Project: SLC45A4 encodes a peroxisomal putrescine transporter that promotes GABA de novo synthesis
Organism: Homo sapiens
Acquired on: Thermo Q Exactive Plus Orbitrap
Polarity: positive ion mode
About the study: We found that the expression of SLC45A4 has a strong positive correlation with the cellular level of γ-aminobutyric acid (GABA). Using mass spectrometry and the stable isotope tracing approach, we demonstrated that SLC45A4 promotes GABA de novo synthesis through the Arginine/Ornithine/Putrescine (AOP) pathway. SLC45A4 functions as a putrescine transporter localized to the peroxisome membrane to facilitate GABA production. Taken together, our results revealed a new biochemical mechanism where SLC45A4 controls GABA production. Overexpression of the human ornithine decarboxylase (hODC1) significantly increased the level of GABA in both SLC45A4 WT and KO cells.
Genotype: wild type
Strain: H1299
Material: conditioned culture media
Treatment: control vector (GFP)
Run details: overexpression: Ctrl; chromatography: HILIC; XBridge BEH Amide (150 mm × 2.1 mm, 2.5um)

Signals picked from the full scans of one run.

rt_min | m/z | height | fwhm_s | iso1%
19.17 | 266.079 | 5.5e4 | 150 | -
19.17 | 203.068 | 3.8e5 | 148 | -
19.17 | 195.114 | 1.1e5 | 186 | -
19.17 | 130.123 | 4.8e4 | 169 | -
19.23 | 243.082 | 1.1e5 | 164 | -
19.23 | 403.101 | 8.1e4 | 166 | -
19.23 | 207.124 | 4.9e4 | 172 | -
19.26 | 210.041 | 1.1e5 | 176 | -
19.28 | 385.091 | 3.5e5 | 180 | -
19.28 | 270.074 | 1.2e5 | 178 | -
19.28 | 284.295 | 7.2e4 | 124 | -
19.31 | 368.064 | 5.4e4 | 157 | -
19.34 | 344.207 | 5.2e4 | 150 | -
19.36 | 158.056 | 5.2e4 | 130 | -
19.37 | 198.062 | 5.5e4 | 93 | -
19.38 | 103.087 | 1.1e5 | 162 | -
19.42 | 161.046 | 6.7e4 | 164 | -
19.42 | 232.066 | 4.8e4 | 129 | -
19.44 | 115.095 | 6.3e4 | 309 | -
19.45 | 217.084 | 6.3e4 | 147 | -
19.48 | 166.098 | 7.5e4 | 177 | -
19.52 | 173.079 | 1.6e5 | 140 | -
19.56 | 138.030 | 1.2e5 | 145 | -
19.56 | 325.212 | 4.8e4 | 137 | -
19.57 | 179.057 | 4.9e4 | 167 | -
19.81 | 113.035 | 5.3e4 | 150 | -
19.82 | 550.629 | 1.2e5 | 44 | 42
19.86 | 178.123 | 4.1e5 | 86 | -
19.87 | 250.058 | 8.3e4 | 131 | -
19.92 | 217.106 | 9.5e4 | 11 | -
19.94 | 178.134 | 2.3e5 | 32 | -
19.94 | 103.132 | 9.7e4 | 54 | -
19.95 | 269.090 | 5.1e4 | 117 | -
19.99 | 116.107 | 3.9e5 | 224 | -
20.04 | 178.073 | 5.0e4 | 160 | -
20.06 | 129.077 | 6.6e4 | 86 | -
20.12 | 116.144 | 2.1e5 | 60 | -
20.28 | 183.052 | 7.3e4 | 126 | -
20.31 | 183.161 | 4.8e4 | 65 | -
20.36 | 143.118 | 1.0e5 | 132 | -
20.58 | 102.067 | 2.3e5 | 59 | -
20.60 | 158.154 | 2.0e5 | 117 | -
21.18 | 252.171 | 8.4e4 | 45 | -
21.27 | 116.090 | 9.7e4 | 51 | -
21.31 | 119.126 | 4.8e4 | 36 | -
21.44 | 420.279 | 2.7e5 | 108 | 16
21.55 | 153.090 | 2.5e5 | 23 | -
21.55 | 236.126 | 1.4e5 | 55 | -
21.55 | 721.507 | 5.6e4 | 57 | 55
21.55 | 297.202 | 5.0e4 | 20 | -
21.55 | 457.304 | 5.0e4 | 95 | -
21.57 | 117.114 | 3.0e5 | 22 | -
21.57 | 254.136 | 1.4e5 | 27 | -
21.58 | 253.176 | 1.6e5 | 41 | -
21.58 | 180.109 | 1.6e5 | 20 | -
21.58 | 155.087 | 8.4e4 | 19 | -
21.58 | 255.120 | 1.8e5 | 31 | -
21.58 | 227.187 | 1.3e5 | 42 | -
21.81 | 537.879 | 1.5e5 | 6 | -
21.81 | 578.906 | 1.4e5 | 6 | -
21.81 | 597.912 | 5.1e4 | 6 | -
21.82 | 571.933 | 1.9e5 | 6 | 24
21.90 | 552.911 | 1.8e5 | 4 | 17
21.90 | 614.939 | 8.5e4 | 4 | -
21.90 | 535.884 | 7.9e4 | 3 | -
21.90 | 537.879 | 3.3e5 | 4 | 20
21.90 | 578.906 | 3.1e5 | 4 | 24
21.90 | 597.913 | 1.1e5 | 4 | -
21.90 | 569.938 | 1.1e5 | 4 | -
21.90 | 214.988 | 8.5e4 | 5 | -
21.90 | 576.911 | 7.1e4 | 3 | -
